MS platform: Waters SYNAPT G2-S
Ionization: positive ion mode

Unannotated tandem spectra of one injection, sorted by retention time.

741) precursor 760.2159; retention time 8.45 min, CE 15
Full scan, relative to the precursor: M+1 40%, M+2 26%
strong (>30%): 147.0667 221.0840 281.0495 282.0514 283.0486 341.0150
medium (5-30%): 148.0678 149.0439 149.0475 207.0320 222.0859 223.0805 266.9966 267.9990 326.9673 327.9627 342.0135 343.0161 355.0714 357.0665 415.0332 416.0351 429.0878 430.0881 474.9973 505.1052 760.2086 760.2272

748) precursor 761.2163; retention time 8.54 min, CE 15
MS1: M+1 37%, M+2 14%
strong (>30%): 221.0843 222.0848 281.0492 281.0551 282.0485 283.0451 283.0539 341.0158
medium (5-30%): 147.0657 149.0470 207.0303 208.0330 223.0799 266.9971 326.9688 328.9611 342.0200 343.0124 343.0198 344.0057 355.0678 357.0671 417.0317 431.0888 462.9507 505.1011 506.0981 761.2162

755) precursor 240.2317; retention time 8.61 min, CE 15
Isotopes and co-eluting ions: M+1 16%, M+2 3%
strong (>30%): 107.0484 108.0473 110.0845 115.0518 115.0554 122.0587 122.0682 134.0976 135.0746 136.1155 137.0887 140.0818 149.1078 150.0775 153.0698 164.0458 166.0942 179.0856 180.0076 181.1305 190.9998 193.0131 196.0589 196.9365 203.0840 209.0845 221.7979 240.2338

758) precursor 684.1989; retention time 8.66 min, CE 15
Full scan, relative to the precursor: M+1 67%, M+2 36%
strong (>30%): 147.0651 207.0324 266.9981 281.0519 341.0165 355.0680 429.0875
medium (5-30%): 142.0753 148.0668 149.0437 208.0296 221.0814 221.0866 267.9988 282.0536 285.0052 324.9851 342.0166 343.0067 343.0136 356.0705 357.0609 357.0725 400.9817 430.0818 430.0920 431.0831 684.1923

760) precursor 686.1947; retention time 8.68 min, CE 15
strong (>30%): 147.0664 221.0808 222.0865 268.0005 341.0198 342.0181 343.0170 355.0694 429.0907 430.0850
medium (5-30%): 207.0359 209.0280 210.0277 221.0868 223.0861 268.9965 282.0531 324.9842 325.9819 341.0113 344.0175 356.0700 357.0640 358.0722 402.9788 431.0819 431.0909 686.1952

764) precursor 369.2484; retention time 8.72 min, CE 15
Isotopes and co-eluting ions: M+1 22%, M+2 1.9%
strong (>30%): 241.1541 369.2497
medium (5-30%): 126.0924 128.1064 196.0946 242.1588 266.9969 267.0038 268.2596 268.2663 324.3248
weak (<5%): 129.1013 166.0730 197.1022 198.8052 199.1412 207.1140 240.1605 240.1759 242.1497 248.9880 250.9692 269.0014 319.1473 324.7200 327.1585 328.1667 328.9610

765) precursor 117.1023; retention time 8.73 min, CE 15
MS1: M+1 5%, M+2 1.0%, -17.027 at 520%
strong (>30%): 116.0615

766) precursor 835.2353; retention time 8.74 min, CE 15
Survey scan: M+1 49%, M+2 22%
strong (>30%): 147.0669 221.0835 267.0009 281.0508 282.0500 283.0441 343.0149 355.0696 356.0697 357.0674
medium (5-30%): 207.0396 209.0299 222.0862 223.0793 223.0868 268.0017 268.9951 283.0529 284.0466 284.0526 326.9629 327.9671 328.9667 341.0158 356.0612 400.9863 415.0413 431.0829

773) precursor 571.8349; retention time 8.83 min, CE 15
strong (>30%): 142.1041 153.0700 177.1022 212.8499 223.1094 233.1319 269.2415 318.1223 319.2133 425.7336 454.3265 467.3703 468.3616 554.2276 557.7770 564.2903 566.3015 571.8353
medium (5-30%): 143.0818 200.1531 223.1530 225.1807 227.1960 247.1402 332.7705 520.2726 521.3149 552.2840

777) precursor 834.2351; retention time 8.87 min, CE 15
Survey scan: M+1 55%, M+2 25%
strong (>30%): 221.0846 266.9982 281.0495 283.0461 355.0680 356.0702
medium (5-30%): 147.0660 149.0441 207.0322 208.0302 222.0847 223.0808 267.9988 268.9958 282.0474 282.0534 326.9632 341.0153 342.0180 343.0110 357.0590 357.0702 358.0670 400.9824 416.0338 417.0310 429.0896 834.2393

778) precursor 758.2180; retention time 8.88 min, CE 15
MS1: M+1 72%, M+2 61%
strong (>30%): 281.0502 341.0170
medium (5-30%): 147.0650 207.0315 221.0832 222.0851 266.9990 282.0494 283.0486 326.9640 342.0190 343.0152 355.0685 356.0682 357.0657 415.0356 429.0870 503.0983 503.1095 758.2179
weak (<5%): 149.0443 299.0612 324.9832 416.0349 417.0353 430.0882 431.0851 504.1015

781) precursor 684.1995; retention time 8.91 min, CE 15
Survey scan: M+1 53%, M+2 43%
strong (>30%): 207.0321 221.0836 341.0169 355.0681 429.0859
medium (5-30%): 147.0658 149.0450 222.0830 265.0218 266.9917 266.9991 268.9971 281.0483 281.0552 282.0541 324.9828 342.0125 342.0205 343.0130 356.0695 357.0650 400.9799 400.9890 401.9872 430.0842 431.0889 679.4971 684.2006

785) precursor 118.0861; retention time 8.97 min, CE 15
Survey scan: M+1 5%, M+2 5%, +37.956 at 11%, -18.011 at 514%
strong (>30%): 118.0822

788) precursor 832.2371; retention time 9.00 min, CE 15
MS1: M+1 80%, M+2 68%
strong (>30%): 221.0839 281.0508 355.0689
medium (5-30%): 147.0663 207.0312 222.0842 266.9954 267.0010 267.9992 282.0502 283.0455 326.9644 341.0153 342.0183 356.0697 357.0680 400.9812 415.0353 429.0880 832.2369
weak (<5%): 149.0449 208.0319 223.0809 401.9859 416.0331 430.0835 430.0906 503.1056

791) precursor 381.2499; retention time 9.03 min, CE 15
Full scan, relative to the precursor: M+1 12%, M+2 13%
strong (>30%): 112.0770 113.0585 135.0542 156.0638 162.0585 171.1470 173.1342 179.1089 204.0274 211.1792 213.0968 214.1251 224.1772 240.2278 246.1620 249.0370 251.1677 272.0724 303.2525 324.2338 325.9846 341.0151 343.0211
medium (5-30%): 137.0712 151.0885 324.9795 338.3019 367.3746

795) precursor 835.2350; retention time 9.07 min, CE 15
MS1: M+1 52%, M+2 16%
strong (>30%): 207.0316 221.0838 266.9978 281.0502 282.0492 283.0483 355.0690 356.0683 357.0657
medium (5-30%): 147.0661 209.0256 222.0831 223.0806 267.9992 268.9933 284.0495 285.0503 341.0180 342.0181 343.0192 356.0778 358.0600 358.0681 400.9846 417.0327 431.0833 805.6616 835.2321

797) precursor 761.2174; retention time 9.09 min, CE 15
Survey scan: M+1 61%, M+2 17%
strong (>30%): 147.0653 207.0313 281.0501 282.0461 282.0544 283.0486 341.0171 343.0144
medium (5-30%): 208.0338 221.0812 221.0864 223.0815 265.0205 267.0015 284.0442 326.9664 327.9655 328.9608 342.0120 344.0206 355.0673 356.0659 357.0604 416.0345 417.0331 431.0818 432.0825 505.0996

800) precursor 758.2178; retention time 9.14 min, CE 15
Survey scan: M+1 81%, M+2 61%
strong (>30%): 281.0504 282.0522 341.0160
medium (5-30%): 147.0657 149.0444 207.0297 207.0352 208.0320 221.0832 221.0898 222.0859 266.9983 283.0492 326.9646 342.0175 343.0138 355.0668 356.0689 415.0317 416.0354 429.0808 429.0906 430.0839 430.0926 503.0989 758.2083 758.2212
weak (<5%): 324.9870

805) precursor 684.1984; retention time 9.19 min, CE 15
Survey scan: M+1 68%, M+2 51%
strong (>30%): 207.0309 341.0164 342.0183 355.0684 429.0881
medium (5-30%): 147.0655 149.0458 208.0321 221.0804 221.0869 225.0441 267.0005 267.9988 268.9963 281.0504 324.9855 343.0138 356.0686 357.0659 400.9827 430.0778 430.0912 684.2029
weak (<5%): 148.0673 223.0834 282.0509 357.0758 416.0302

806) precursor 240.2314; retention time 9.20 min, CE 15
strong (>30%): 117.0573 124.0944 132.0700 134.1010 136.0775 139.1254 141.0630 143.0499 149.1098 150.0936 157.0634 160.0947 167.1178 169.1055 178.0983 184.0714 186.1033 191.9987 194.0176 194.1095 195.0961 196.0968 205.1349 208.1057 211.1140 213.9617 237.0205 240.2284

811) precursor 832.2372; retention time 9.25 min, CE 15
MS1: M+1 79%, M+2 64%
strong (>30%): 221.0852 281.0503 355.0682 356.0693
medium (5-30%): 147.0654 207.0322 222.0848 267.0000 268.0009 282.0514 283.0482 326.9618 326.9688 341.0163 357.0614 357.0695 400.9816 415.0370 416.0327 429.0881 832.2375
weak (<5%): 268.9971 327.9631 342.0114 342.0197 343.0122 401.9803 430.0927

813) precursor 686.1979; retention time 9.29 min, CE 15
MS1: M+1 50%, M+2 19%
strong (>30%): 147.0651 207.0300 209.0301 221.0851 266.9973 281.0493 341.0132 341.0204 342.0172 343.0134 356.0706 429.0891 430.0852 431.0845
medium (5-30%): 208.0334 223.0826 282.0476 283.0430 285.0110 326.9826 344.0131 355.0682 355.0762 357.0670 401.9852 432.0807 660.3578 686.1903

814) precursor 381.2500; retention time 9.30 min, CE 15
strong (>30%): 130.1464 133.1054 134.0919 136.0612 142.0876 145.0995 165.1139 168.0692 168.0929 174.0933 176.1677 177.8767 184.0432 198.1147 211.1200 215.0242 215.1818 225.1661 234.8376 277.1275 282.1841 293.1577 324.9839 341.0182 351.1739 351.1832 353.2218 366.3835

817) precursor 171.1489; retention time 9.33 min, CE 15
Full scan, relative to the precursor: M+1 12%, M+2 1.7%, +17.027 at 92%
strong (>30%): 100.0762 110.0970 111.0798 118.0645 119.0963 124.1613 148.9652 158.9892 166.0224
medium (5-30%): 100.0794 101.1041 103.0288 107.0659 112.1105 118.8342 119.0895 125.1372 130.0670 141.1329 148.8912 150.1183 156.8398 159.9525 169.0907

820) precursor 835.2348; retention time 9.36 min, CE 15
strong (>30%): 221.0833 223.0813 281.0503 282.0515 355.0691 356.0700 357.0698
medium (5-30%): 147.0677 149.0636 207.0322 222.0834 222.0888 266.9948 267.0012 267.9994 268.9962 283.0426 283.0503 342.0182 343.0173 344.0185 356.0628 357.0604 358.0681 358.0884 417.0291 431.0892 835.2470

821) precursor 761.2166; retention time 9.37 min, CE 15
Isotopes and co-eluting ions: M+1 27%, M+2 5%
strong (>30%): 221.0837 281.0509 282.0511 283.0478 342.0195 343.0165
medium (5-30%): 147.0657 207.0328 209.0292 223.0821 265.0221 266.9989 284.0496 327.9718 328.9632 341.0075 341.0168 344.0187 355.0690 356.0697 415.0396 416.0396 417.0307 429.0858 430.0895 504.0998 710.6769 761.2174

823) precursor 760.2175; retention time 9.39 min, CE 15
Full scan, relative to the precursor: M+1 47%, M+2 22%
strong (>30%): 281.0508 282.0513 283.0481 341.0169
medium (5-30%): 147.0645 147.0689 149.0438 207.0322 221.0845 222.0824 223.0786 266.9983 267.9959 326.9637 327.9676 342.0201 343.0140 344.0173 355.0723 356.0710 357.0691 415.0372 416.0375 430.0880 431.0898 503.1096 505.1039 760.2217

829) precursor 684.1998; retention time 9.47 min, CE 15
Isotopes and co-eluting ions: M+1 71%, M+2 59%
strong (>30%): 207.0327 221.0836 266.9966 281.0504 341.0166 342.0175 355.0677
medium (5-30%): 147.0662 222.0862 267.0046 324.9879 343.0108 356.0706 357.0619 359.0265 400.9839 429.0853 429.0948 430.0870 431.0776 431.0888 684.1981
weak (<5%): 223.0843 267.9951 268.9968 283.0508 343.0223 665.3684

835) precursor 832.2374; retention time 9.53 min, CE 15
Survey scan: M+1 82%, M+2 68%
strong (>30%): 221.0839 266.9980 281.0508 341.0163 355.0683 356.0694
medium (5-30%): 147.0663 207.0318 222.0864 223.0820 267.9981 268.9958 282.0510 283.0483 326.9650 342.0135 342.0211 357.0641 357.0724 400.9832 415.0363 429.0882 431.0879 503.1059 832.2323
weak (<5%): 343.0119 416.0403 430.0864

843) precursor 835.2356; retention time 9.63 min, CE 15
strong (>30%): 221.0840 222.0863 266.9981 281.0498 282.0504 283.0468 341.0164 355.0690 356.0700 357.0667 835.2307
medium (5-30%): 147.0659 207.0311 223.0790 267.9955 268.9937 269.9980 328.9605 342.0188 343.0162 358.0600 358.0709 400.9810 402.9797 415.0334 417.0303 504.1128 505.1044

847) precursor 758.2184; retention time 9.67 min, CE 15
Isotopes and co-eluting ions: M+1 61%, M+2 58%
strong (>30%): 281.0501 341.0168
medium (5-30%): 147.0655 149.0441 207.0318 221.0839 222.0850 266.9982 282.0509 283.0470 326.9657 342.0158 355.0681 356.0670 415.0331 416.0355 429.0869 430.0894 503.1064 758.2166
weak (<5%): 148.0658 265.0181 324.9835 327.9677 343.0114 343.0198 400.9803 417.0323

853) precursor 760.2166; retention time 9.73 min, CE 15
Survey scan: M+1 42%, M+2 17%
strong (>30%): 221.0833 281.0499 282.0522 283.0506 341.0157
medium (5-30%): 147.0651 149.0449 207.0305 209.0329 222.0829 266.9994 284.0458 326.9651 327.9661 342.0156 343.0139 355.0682 356.0622 356.0714 415.0331 416.0343 417.0323 430.0824 431.0865 503.1021 504.1048 505.1104 760.2119

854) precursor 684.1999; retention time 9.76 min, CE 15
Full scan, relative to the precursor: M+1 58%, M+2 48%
strong (>30%): 207.0327 221.0841 281.0500 341.0173 342.0166 355.0685 429.0880
medium (5-30%): 147.0655 149.0466 266.9981 268.0017 282.0493 324.9839 324.9912 343.0088 343.0194 356.0711 357.0660 359.0308 400.9820 430.0825 431.0797 489.0510 684.2047
weak (<5%): 208.0290 223.0781 344.0154 430.0977

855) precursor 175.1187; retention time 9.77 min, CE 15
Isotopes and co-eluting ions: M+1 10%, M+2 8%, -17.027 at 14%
strong (>30%): 100.0759 103.0532 104.0829 107.0597 110.0083 113.0596 116.0494 120.0796 130.0995 132.0814 133.0764 139.0685 146.0609 148.1186 148.8090 149.0788 151.0215 158.0937 159.0922 159.1016
medium (5-30%): 146.0711

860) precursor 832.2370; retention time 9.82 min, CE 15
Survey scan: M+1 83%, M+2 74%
strong (>30%): 221.0844 266.9990 281.0505 355.0683 356.0692
medium (5-30%): 147.0651 207.0321 222.0854 267.9980 282.0515 283.0457 326.9637 341.0170 342.0193 357.0651 357.0731 400.9821 401.9835 415.0329 416.0357 429.0882 832.2446
weak (<5%): 149.0454 268.9962 327.9610 343.0138 431.0846 503.1067

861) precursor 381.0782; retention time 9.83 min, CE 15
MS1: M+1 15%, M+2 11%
strong (>30%): 136.0609
medium (5-30%): 126.0536 130.0873 134.0239 136.1215 140.1176 171.0956 184.1159 210.0938 230.8837 240.2297 244.9395 262.2163 305.1758 308.1455 309.1543 321.1983 325.9884 326.9640 327.0771 328.0796 330.3652 339.1410 341.0149 345.3357 348.1628 354.3358 367.2249

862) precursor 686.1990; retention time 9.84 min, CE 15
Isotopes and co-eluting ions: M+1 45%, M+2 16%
strong (>30%): 147.0660 207.0325 222.0852 341.0169 342.0186 343.0112 430.0901 431.0849 686.1953
medium (5-30%): 208.0316 221.0811 221.0865 223.0773 268.0010 268.9958 281.0472 281.0553 282.0550 283.0432 324.9895 325.9851 355.0686 356.0714 357.0622 358.0664 363.2000 429.0880 430.0771

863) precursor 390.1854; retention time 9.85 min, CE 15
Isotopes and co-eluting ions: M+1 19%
strong (>30%): 149.0237 149.0297 151.8193 153.0687 168.0070 191.0835 201.1305 205.0951 227.1048 234.1101 235.1004 238.1484 254.2492 282.1716 293.1535 296.2033 305.1349 305.1433 308.3727 334.2321 335.2574 346.0661 364.1821 372.3017 372.7107 384.1983
medium (5-30%): 179.1557 251.1007

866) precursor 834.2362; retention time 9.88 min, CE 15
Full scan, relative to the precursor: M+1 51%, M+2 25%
strong (>30%): 221.0838 266.9983 267.9997 281.0505 282.0504 341.0163 355.0686 356.0694 357.0658
medium (5-30%): 147.0654 207.0298 208.0329 222.0829 222.0887 223.0852 225.0428 268.9979 283.0462 326.9660 327.9636 342.0165 342.0239 343.0126 358.0649 416.0385 430.0892 431.0853 834.2349

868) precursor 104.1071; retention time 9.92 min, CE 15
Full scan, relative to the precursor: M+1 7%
strong (>30%): 104.1075

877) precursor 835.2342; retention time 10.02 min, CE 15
strong (>30%): 147.0659 221.0838 281.0511 282.0511 283.0503 355.0689 356.0684 357.0641
medium (5-30%): 209.0285 221.0897 222.0891 223.0803 266.9969 267.0034 267.9980 268.9972 283.0399 284.0487 326.9651 341.0173 342.0153 343.0132 356.0771 357.0722 358.0687 416.0365 431.0825 835.2297

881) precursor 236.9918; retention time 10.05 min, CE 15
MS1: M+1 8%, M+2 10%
strong (>30%): 107.0582 109.0857 117.0729 119.0629 121.0777 122.0696 125.0701 135.0923 139.0852 147.0823 149.1072 153.8575 155.8607 156.0856 156.1306 159.0926 181.1725 181.1916 191.0007 191.1568 192.9760 193.0181 193.0986 207.0668 208.1084 210.1136 221.1987 222.1118

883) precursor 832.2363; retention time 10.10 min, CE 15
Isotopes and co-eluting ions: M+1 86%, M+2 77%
strong (>30%): 221.0838 266.9996 281.0507 355.0688
medium (5-30%): 147.0650 207.0303 208.0347 222.0802 222.0884 268.0013 282.0475 282.0565 283.0525 326.9631 341.0154 342.0138 356.0624 356.0706 357.0652 358.0648 400.9838 415.0337 416.0345 832.2385
weak (<5%): 268.9904 283.0453 326.9710 430.0863

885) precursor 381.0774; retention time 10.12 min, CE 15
strong (>30%): 229.7555
medium (5-30%): 110.0707 136.0629 142.0511 145.0914 149.0698 173.9877 191.0028 206.1432 212.1446 304.3535 324.9833 327.0758
weak (<5%): 109.0529 115.0818 138.1364 161.0947 167.0826 239.9506 240.2284 255.1858 291.1153 297.1485 307.1394 324.2117 330.0774 337.1874 375.3354

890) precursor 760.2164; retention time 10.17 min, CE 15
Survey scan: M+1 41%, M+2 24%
strong (>30%): 147.0653 221.0848 281.0493 282.0511 283.0495 342.0178 343.0191
medium (5-30%): 148.0644 149.0441 207.0265 207.0334 222.0832 326.9637 327.9679 328.9630 341.0150 341.0216 344.0192 355.0690 356.0703 357.0669 415.0332 416.0400 417.0335 431.0872 504.1061 760.2056 760.2188

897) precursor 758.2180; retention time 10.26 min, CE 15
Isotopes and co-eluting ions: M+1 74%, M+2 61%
strong (>30%): 221.0838 281.0504 341.0164
medium (5-30%): 147.0650 149.0464 207.0320 225.0407 266.9983 282.0531 283.0443 299.0602 326.9633 328.9656 342.0173 343.0146 355.0685 356.0674 415.0348 416.0364 429.0826 429.0897 430.0898 503.1064 758.2130
weak (<5%): 265.0193 283.0543 324.9866 504.1069

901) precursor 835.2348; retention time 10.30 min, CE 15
strong (>30%): 147.0649 221.0831 222.0836 266.9995 281.0514 282.0526 283.0455 355.0687 355.0750 356.0647 357.0674
medium (5-30%): 149.0638 209.0261 223.0827 267.9987 268.9942 282.0468 284.0486 326.9682 327.9669 341.0158 342.0201 343.0148 344.0180 356.0740 358.0652 416.0353 835.2239

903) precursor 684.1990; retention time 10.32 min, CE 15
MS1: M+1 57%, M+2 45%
strong (>30%): 147.0658 221.0844 266.9974 341.0182 342.0183 355.0674 429.0867
medium (5-30%): 149.0444 207.0308 208.0331 222.0862 267.9994 281.0515 282.0496 324.9859 343.0130 356.0702 359.0294 400.9791 401.9832 430.0893 431.0819 684.1923
weak (<5%): 148.0644 265.0185 268.9919 357.0663 430.0988

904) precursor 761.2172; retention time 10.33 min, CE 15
strong (>30%): 147.0654 221.0847 281.0510 282.0493 283.0465 343.0137
medium (5-30%): 207.0291 207.0358 208.0333 222.0833 223.0804 268.9979 281.0453 283.0571 284.0459 325.9883 326.9674 328.9577 341.0185 342.0186 344.0148 355.0657 356.0693 357.0676 358.0691 417.0346 505.1047 761.2182

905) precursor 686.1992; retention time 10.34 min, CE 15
strong (>30%): 207.0336 341.0186 342.0158 343.0146 356.0684 430.0842
medium (5-30%): 147.0647 148.0694 149.0640 221.0820 222.0826 223.0843 265.0271 266.9999 268.9945 281.0485 282.0547 283.0505 344.0091 355.0710 357.0634 402.9822 429.0882 431.0750 431.0897 490.0458 663.2719 686.1959

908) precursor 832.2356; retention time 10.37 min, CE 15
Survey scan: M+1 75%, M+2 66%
strong (>30%): 221.0841 266.9982 281.0505 355.0683
medium (5-30%): 147.0661 149.0440 207.0322 222.0831 222.0898 267.9995 282.0504 283.0480 326.9669 341.0171 342.0178 356.0694 357.0663 358.0661 400.9825 415.0330 429.0888 832.2348
weak (<5%): 208.0336 223.0806 327.9586 343.0195 416.0371 503.1071
